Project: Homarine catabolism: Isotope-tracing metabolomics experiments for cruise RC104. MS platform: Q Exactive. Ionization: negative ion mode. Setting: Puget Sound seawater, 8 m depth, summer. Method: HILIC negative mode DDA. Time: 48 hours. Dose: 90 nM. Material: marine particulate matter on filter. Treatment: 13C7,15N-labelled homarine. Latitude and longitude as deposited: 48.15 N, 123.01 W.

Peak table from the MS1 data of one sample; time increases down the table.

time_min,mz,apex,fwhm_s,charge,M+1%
19.68,132.8666,1.4e4,13,-,-
19.70,121.0282,2.8e4,18,-,-
19.70,199.9562,1.3e4,33,-,-
19.72,61.0004,1.2e5,14,-,-
19.72,93.0445,1.6e4,20,-,-
19.74,288.9577,1.4e4,96,-,-
19.76,174.9402,3.0e4,26,-,-
19.76,232.9642,1.4e4,18,-,-
19.78,135.0381,1.6e4,15,-,-
19.78,199.0619,1.5e4,10,-,-
19.78,244.9249,1.4e4,19,-,-
19.80,356.8937,1.7e4,23,-,-
19.82,204.0883,1.8e4,18,-,-
19.82,261.9128,1.8e4,9,-,-
19.82,203.0568,1.8e4,17,-,-
19.82,168.0768,1.5e4,13,-,-
19.82,123.0381,1.4e4,19,-,-
19.82,167.0564,1.3e4,21,-,-
19.82,211.0664,1.3e4,10,-,-
19.85,131.0350,1.2e5,10,-,-
19.85,138.0661,6.7e4,29,-,-
19.85,164.0455,4.8e4,14,-,-
19.85,61.0019,1.6e4,55,-,-
19.85,93.0274,1.4e4,13,-,-
19.85,207.0882,1.3e4,16,-,-
19.87,157.0104,1.9e4,9,-,-
19.87,119.0431,1.4e4,8,-,-
19.87,109.0030,1.3e4,5,-,-
19.89,212.0176,3.4e4,9,-,-
19.89,146.0964,1.8e4,21,-,-
19.89,220.9439,1.7e4,42,-,-
19.89,92.9999,1.4e4,9,-,-
19.89,230.1041,1.4e4,22,-,-
19.91,193.9723,2.2e4,13,-,-
19.91,263.9113,1.8e4,54,-,-
19.91,220.9158,1.7e4,55,-,-
19.91,212.1232,1.6e4,36,-,-
19.91,136.9782,1.3e4,29,-,-
19.91,162.9589,1.3e4,9,-,-
19.93,212.8740,4.0e4,7,-,-
19.93,101.0230,2.6e4,17,-,-
19.93,252.9205,1.4e4,12,-,-
19.95,61.1149,7.6e4,7,-,-
19.95,180.9571,6.0e4,169,-,-
19.95,211.2789,4.1e4,7,-,-
19.95,121.0282,3.4e4,13,-,-
19.95,176.9316,3.1e4,5,-,-
19.95,171.1381,2.0e4,13,-,-
19.97,98.9545,8.3e4,4,-,-
19.97,61.9980,3.2e4,17,-,-
19.97,210.9072,1.7e4,36,-,-
19.97,132.8665,1.6e4,10,-,-
19.97,125.8988,1.5e4,14,-,-
19.99,61.0174,5.0e4,14,-,-
20.01,262.9114,1.6e4,7,-,-
20.01,216.0764,1.3e4,18,-,-
20.04,272.9239,5.1e4,249,-,-
20.04,208.9491,3.2e4,92,-,-
20.04,262.9011,2.4e4,15,-,-
20.04,248.9649,1.6e4,69,-,-
20.06,61.0007,1.2e5,31,-,-
20.06,131.0351,9.0e4,6,-,-
20.06,99.0186,8.0e4,78,-,-
20.06,66.0084,6.8e4,8,-,-
20.06,96.0078,6.0e4,9,-,-
20.06,178.0613,3.0e4,16,-,-
20.06,96.0441,1.8e4,9,-,-
20.06,147.0552,1.8e4,33,-,-
20.06,123.0381,1.5e4,5,-,-
20.06,125.0708,1.4e4,30,-,-
20.06,200.0568,1.3e4,9,-,-
20.06,254.9125,1.3e4,19,-,-
20.08,241.9227,2.2e4,13,-,-
20.08,220.0845,2.0e4,7,-,-
20.08,215.0821,1.6e4,39,-,-
20.08,108.0441,1.5e4,35,-,-
20.11,298.9031,1.9e4,10,-,-
20.11,157.0108,1.5e4,23,-,-
20.11,264.9101,1.5e4,19,-,-
20.13,61.0167,5.0e4,13,-,-
20.15,257.9470,2.4e4,16,-,-
20.15,266.9200,1.9e4,14,-,-
20.15,240.9457,1.4e4,59,-,-
20.15,148.0616,1.3e4,13,-,-
20.15,105.9346,1.3e4,50,-,-
20.17,261.9128,1.9e4,26,-,-
20.17,61.0040,1.3e4,21,-,-
20.19,61.0361,4.0e4,6,-,-
20.19,176.9316,1.7e4,26,-,-
20.19,123.0300,1.4e4,12,-,-
20.19,199.9563,1.4e4,33,-,-
20.21,121.0282,3.1e4,16,-,-
20.23,199.9374,1.6e4,35,-,-
20.25,212.1323,3.0e4,13,-,-
20.25,212.0255,1.7e4,29,-,-
20.27,133.9839,1.2e5,403,-,-
20.27,212.1312,3.2e4,29,-,-
20.27,137.0709,1.4e4,19,-,-
20.30,262.9012,2.0e4,10,-,-
20.30,124.0585,1.5e4,8,-,-
20.32,192.9627,1.7e4,37,-,-
20.34,122.9663,2.0e4,184,-,-
20.34,99.0550,1.6e4,16,-,-
20.34,73.0156,1.6e4,29,-,-
20.34,190.9513,1.3e4,9,-,-
20.36,107.0367,3.4e4,9,-,-
20.36,225.0886,1.9e4,50,-,-
20.38,61.0004,1.1e5,9,-,-
20.40,121.0280,2.7e4,9,-,-
20.42,61.9981,1.9e4,8,-,-
20.42,61.0258,1.6e4,46,-,-
20.42,338.8957,1.6e4,32,-,-
20.42,356.8937,1.3e4,24,-,-
20.42,239.9491,1.3e4,17,-,-
20.45,61.1149,8.8e4,18,-,-
20.45,183.0667,1.9e4,45,-,-
20.45,200.0933,1.8e4,45,-,-
20.45,165.0408,1.6e4,13,-,-
20.45,157.0105,1.4e4,8,-,-
20.45,144.0191,1.4e4,11,-,-
20.45,82.0478,1.3e4,9,-,-
20.47,89.0131,3.4e4,9,-,-
20.47,143.0351,1.8e4,29,-,-
20.47,96.0441,1.8e4,19,-,-
20.47,282.8972,1.6e4,11,-,-
20.47,199.0620,1.5e4,20,-,-
20.47,135.0381,1.4e4,8,-,-
20.49,232.9642,1.6e4,46,-,-
20.52,152.9824,4.4e4,93,-,-
20.52,121.0282,2.6e4,11,-,-
20.52,265.9097,1.7e4,19,-,-
20.52,94.9924,1.4e4,13,-,-
20.52,134.9718,1.3e4,9,-,-
20.56,61.0168,5.4e4,10,-,-
20.56,211.2788,5.0e4,21,-,-
20.56,143.0450,1.7e4,28,-,-
20.56,109.0030,1.4e4,17,-,-
20.56,300.9235,1.4e4,13,-,-
20.56,157.0106,1.3e4,10,-,-
20.56,139.0613,1.3e4,24,-,-
20.58,158.0349,2.0e4,57,-,-
20.58,242.4231,1.6e4,12,-,-
20.60,118.9407,1.9e4,45,-,-
20.65,61.0360,3.9e4,26,-,-
20.67,61.0006,1.2e5,19,-,-
20.67,222.9293,3.3e4,139,-,-
20.67,119.0350,1.6e4,36,-,-
20.67,123.0300,1.6e4,22,-,-
20.67,121.0031,1.4e4,15,-,-
20.67,85.0030,1.4e4,8,-,-
20.67,137.0708,1.3e4,10,-,-
20.69,137.0457,3.3e4,19,-,-
20.69,322.9180,2.0e4,36,-,-
20.69,206.1622,1.3e4,8,-,-
20.71,61.0361,3.4e4,8,-,-
20.71,169.0509,2.1e4,32,-,-
20.71,122.0235,1.8e4,27,-,-
20.74,184.0620,3.8e4,20,-,-
20.74,212.0173,3.6e4,59,-,-
20.74,203.0568,1.8e4,57,-,-
20.74,88.0027,1.6e4,31,-,-
20.74,220.0832,1.4e4,13,-,-
20.76,141.0002,7.2e4,65,-,-
20.76,61.0015,1.7e4,49,-,-
20.79,253.9021,2.3e4,69,-,-
20.79,157.0105,1.8e4,12,-,-
20.79,190.0613,1.6e4,39,-,-
20.79,243.0995,1.5e4,15,-,-
20.79,71.0125,1.3e4,27,-,-
20.81,66.0084,1.1e5,10,-,-
20.81,61.1149,9.0e4,10,-,-
20.81,94.0033,6.6e4,9,-,-
20.81,76.9867,6.1e4,9,-,-
20.81,161.0458,5.8e4,27,-,-
20.81,212.8741,5.6e4,18,-,-
20.81,211.2788,5.5e4,18,-,-
20.81,76.0027,4.9e4,9,-,-
20.81,69.0081,4.5e4,9,-,-
20.81,135.0300,4.3e4,31,-,-
20.81,212.1316,3.2e4,60,-,-
20.81,102.0183,1.9e4,4,-,-
20.81,112.0503,1.9e4,16,-,-
20.81,177.0408,1.9e4,28,-,-
20.81,185.0460,1.8e4,29,-,-
20.81,199.0618,1.8e4,13,-,-
20.81,207.0882,1.8e4,38,-,-
20.81,126.0184,1.7e4,20,-,-
20.81,168.0767,1.7e4,31,-,-
20.81,92.9586,1.4e4,15,-,-
20.81,180.0405,1.4e4,12,-,-
20.81,127.0136,1.4e4,13,-,-
20.83,93.0332,8.7e4,401,-,-
20.83,245.9133,2.6e4,58,-,-
20.83,266.9200,2.0e4,23,-,-
20.83,270.0654,1.6e4,71,-,-
20.83,264.9102,1.4e4,10,-,-
20.83,61.0027,1.4e4,11,-,-
20.83,340.9160,1.4e4,32,-,-
20.87,61.0167,6.8e4,6,-,-
20.87,127.0500,4.9e4,45,-,-
20.87,264.9426,1.7e4,48,-,-
20.87,199.1695,1.6e4,105,-,-
20.87,164.0567,1.5e4,28,-,-
20.87,134.9846,1.5e4,41,-,-
20.89,211.9114,1.9e4,9,-,-
20.89,256.8902,1.7e4,24,-,-
20.89,314.8807,1.4e4,34,-,-
20.89,181.0721,1.3e4,29,-,-
20.91,121.0282,3.0e4,21,-,-
20.95,112.0027,1.4e4,15,-,-
20.98,164.9384,2.6e4,30,-,-
21.00,203.9283,2.6e4,10,-,-
21.00,274.9216,1.7e4,89,-,-
21.02,212.0175,3.1e4,26,-,-
21.02,212.1230,1.5e4,65,-,-
21.04,118.0033,2.0e4,34,-,-
21.04,261.9128,1.8e4,26,-,-
21.04,254.9124,1.5e4,14,-,-
21.04,257.9208,1.4e4,9,-,-
21.06,199.0729,1.6e4,18,-,-
21.06,206.1623,1.4e4,10,-,-
21.06,112.9979,1.3e4,21,-,-
21.08,214.0809,1.2e5,17,-,-
21.08,172.9759,1.1e5,342,-,-
21.08,208.9491,3.7e4,107,-,-
21.08,151.0614,3.0e4,9,-,-
21.08,230.1041,1.8e4,28,-,-
21.08,88.0027,1.5e4,39,-,-
21.10,133.0395,5.6e4,88,-,-
21.10,248.9649,1.8e4,95,-,-
21.10,211.0730,1.4e4,12,-,-
21.10,356.8938,1.3e4,68,-,-
21.13,61.0167,7.0e4,7,-,-
21.13,191.9747,5.8e4,297,-,-
21.13,104.0241,4.7e4,17,-,-
21.13,274.9090,2.3e4,39,-,-
21.13,93.0444,2.0e4,19,-,-
21.13,107.0601,1.9e4,12,-,-
21.13,192.9627,1.8e4,29,-,-
21.13,123.0381,1.6e4,50,-,-
21.13,212.2363,1.6e4,56,-,-
21.13,262.9012,1.5e4,52,-,-
21.13,199.0618,1.5e4,14,-,-
21.13,211.0664,1.4e4,8,-,-
21.13,146.0466,1.4e4,9,-,-
21.13,136.0140,1.4e4,48,-,-
21.13,71.0125,1.3e4,49,-,-
21.13,131.0431,1.3e4,13,-,-
21.15,157.0106,1.7e4,19,-,-
21.17,102.0183,1.3e4,11,-,-
21.19,61.0023,1.5e4,94,-,-
21.24,217.0723,2.1e4,84,-,-
21.24,190.0612,1.7e4,18,-,-
21.24,264.9277,1.4e4,12,-,-
21.26,199.9375,1.6e4,28,-,-
21.28,212.0179,3.4e4,23,-,-
21.28,165.0407,2.1e4,26,-,-
21.28,153.0658,1.5e4,21,-,-
21.30,61.0204,1.3e4,10,-,-
21.30,92.9660,1.3e4,10,-,-
21.33,211.2793,4.0e4,10,-,-
21.33,193.9723,2.1e4,10,-,-
21.33,182.0562,2.0e4,11,-,-
21.33,219.0881,1.9e4,47,-,-
21.33,250.9219,1.5e4,10,-,-
21.33,109.0030,1.4e4,44,-,-
21.33,139.0613,1.4e4,47,-,-
21.33,61.0262,1.4e4,8,-,-
21.33,240.9457,1.4e4,28,-,-
21.33,290.9552,1.4e4,22,-,-
21.35,172.0506,2.0e4,27,-,-
21.35,338.8956,1.3e4,41,-,-
21.37,241.9227,3.0e4,34,-,-
21.37,107.0367,2.7e4,18,-,-
21.37,229.0839,1.7e4,56,-,-
21.37,105.9346,1.6e4,17,-,-
21.37,241.0837,1.3e4,29,-,-
21.39,146.0964,1.5e4,17,-,-
21.39,165.0183,1.5e4,8,-,-
21.41,114.0547,1.3e4,32,-,-
21.44,176.0568,2.1e4,46,-,-
21.44,157.0108,1.9e4,10,-,-
21.44,96.0190,1.8e4,24,-,-
21.44,314.8809,1.3e4,23,-,-
21.44,158.0157,1.3e4,7,-,-
21.46,61.0007,1.1e5,19,-,-
21.46,288.9577,2.0e4,52,-,-
21.50,206.9517,1.1e5,356,-,-
21.50,263.9113,1.7e4,63,-,-
21.50,153.0658,1.3e4,6,-,-
21.52,121.0282,3.2e4,74,-,-
21.52,271.9004,1.4e4,26,-,-
21.54,156.9073,2.6e4,35,-,-
21.54,136.9783,1.3e4,14,-,-
21.56,94.0394,2.3e4,18,-,-
21.56,207.0882,1.6e4,28,-,-
21.56,122.0234,1.6e4,44,-,-
21.60,61.0007,1.2e5,9,-,-
21.60,232.9642,1.9e4,14,-,-
21.60,143.0450,1.6e4,27,-,-
21.60,227.0572,1.4e4,11,-,-
21.63,165.0407,1.7e4,32,-,-
21.63,340.9161,1.5e4,38,-,-
21.63,256.2359,1.3e4,31,-,-
21.65,109.0758,2.2e4,48,-,-
21.67,211.9119,2.3e4,6,-,-
21.67,188.0933,1.5e4,23,-,-
21.67,218.0679,1.3e4,12,-,-
21.69,61.1149,8.0e4,14,-,-
21.69,106.0475,1.8e4,17,-,-
21.69,157.0107,1.8e4,13,-,-
21.69,108.0320,1.4e4,18,-,-
21.69,298.9029,1.4e4,28,-,-
21.71,214.0808,1.2e5,18,-,-
21.71,263.9115,2.0e4,12,-,-
21.71,189.0409,1.9e4,38,-,-
21.71,93.0274,1.8e4,90,-,-
21.71,229.0839,1.5e4,13,-,-
21.71,121.0031,1.5e4,10,-,-
21.71,324.8822,1.5e4,9,-,-
21.71,220.0833,1.5e4,19,-,-
21.71,94.9925,1.4e4,12,-,-
21.71,105.9346,1.3e4,21,-,-
21.73,212.1231,1.6e4,12,-,-
21.75,211.2789,3.3e4,16,-,-
21.75,118.0034,2.1e4,30,-,-
21.75,264.9427,1.9e4,47,-,-
21.75,159.0302,1.9e4,31,-,-
21.75,121.0588,1.8e4,25,-,-
21.75,135.0382,1.7e4,21,-,-
21.75,83.0318,1.4e4,25,-,-
21.75,139.0137,1.3e4,19,-,-
21.77,66.0084,1.2e5,19,-,-
21.77,69.0081,6.0e4,48,-,-
21.77,61.0167,5.9e4,8,-,-
21.77,94.0033,5.1e4,34,-,-
21.77,76.9867,5.1e4,9,-,-
21.77,179.0565,3.1e4,30,-,-
21.77,97.0030,2.7e4,13,-,-
21.77,94.0397,2.3e4,22,-,-
21.77,126.0184,2.2e4,31,-,-
21.77,61.0022,2.1e4,43,-,-
21.77,93.0444,2.0e4,35,-,-
21.77,143.0351,1.8e4,60,-,-
21.77,230.1041,1.8e4,35,-,-
21.77,102.0183,1.7e4,19,-,-
21.77,137.0709,1.4e4,23,-,-
21.77,211.7863,1.3e4,17,-,-
21.80,61.0170,6.4e4,14,-,-
21.80,108.0441,2.1e4,37,-,-
21.82,157.0509,1.0e5,123,1,13
21.82,112.9979,1.6e4,58,-,-
21.82,153.0658,1.4e4,21,-,-
21.82,107.0601,1.4e4,15,-,-
21.82,106.0473,1.4e4,32,-,-
21.82,124.0140,1.3e4,27,-,-
21.82,230.0680,1.3e4,10,-,-
21.84,262.9013,2.2e4,30,-,-
21.84,61.0038,1.3e4,27,-,-
21.86,212.1324,2.6e4,10,-,-
21.86,253.9023,1.7e4,12,-,-
21.86,172.0700,1.5e4,13,-,-
21.86,146.0963,1.4e4,21,-,-
21.88,211.2788,4.0e4,15,-,-
21.88,212.0183,3.2e4,13,-,-
21.88,96.0441,2.0e4,28,-,-
21.88,103.0288,1.5e4,13,-,-
21.88,199.9563,1.3e4,42,-,-
21.91,201.0773,4.0e4,35,-,-
21.91,230.9667,3.1e4,93,-,-
21.91,258.9438,2.1e4,86,-,-
21.91,219.0882,2.0e4,22,-,-
21.91,92.0128,1.9e4,27,-,-
21.91,243.0995,1.9e4,10,-,-
21.91,180.0405,1.6e4,14,-,-
21.91,136.0140,1.6e4,21,-,-
21.91,112.0503,1.4e4,12,-,-
21.91,237.1237,1.3e4,9,-,-
21.93,73.0156,1.9e4,52,-,-
21.93,123.0381,1.9e4,42,-,-
21.93,185.0460,1.9e4,24,-,-
21.93,155.0353,1.5e4,36,-,-
21.93,164.0648,1.5e4,23,-,-
21.93,123.6929,1.5e4,14,-,-
21.93,220.9158,1.5e4,17,-,-
21.93,92.9660,1.4e4,27,-,-
21.93,80.0241,1.4e4,22,-,-
21.93,218.0678,1.3e4,26,-,-
21.95,115.0136,2.4e4,36,-,-
21.95,157.0107,1.5e4,23,-,-
21.97,61.1149,8.0e4,12,-,-
21.97,192.9716,5.9e4,273,-,-
21.97,231.9674,1.8e4,25,-,-
21.97,192.0771,1.5e4,27,-,-
21.97,132.0385,1.5e4,17,-,-
21.97,176.0648,1.4e4,11,-,-
21.97,282.8976,1.3e4,11,-,-
21.99,212.2363,1.6e4,9,-,-
21.99,211.0618,1.5e4,13,-,-
22.01,256.9463,4.9e4,259,-,-
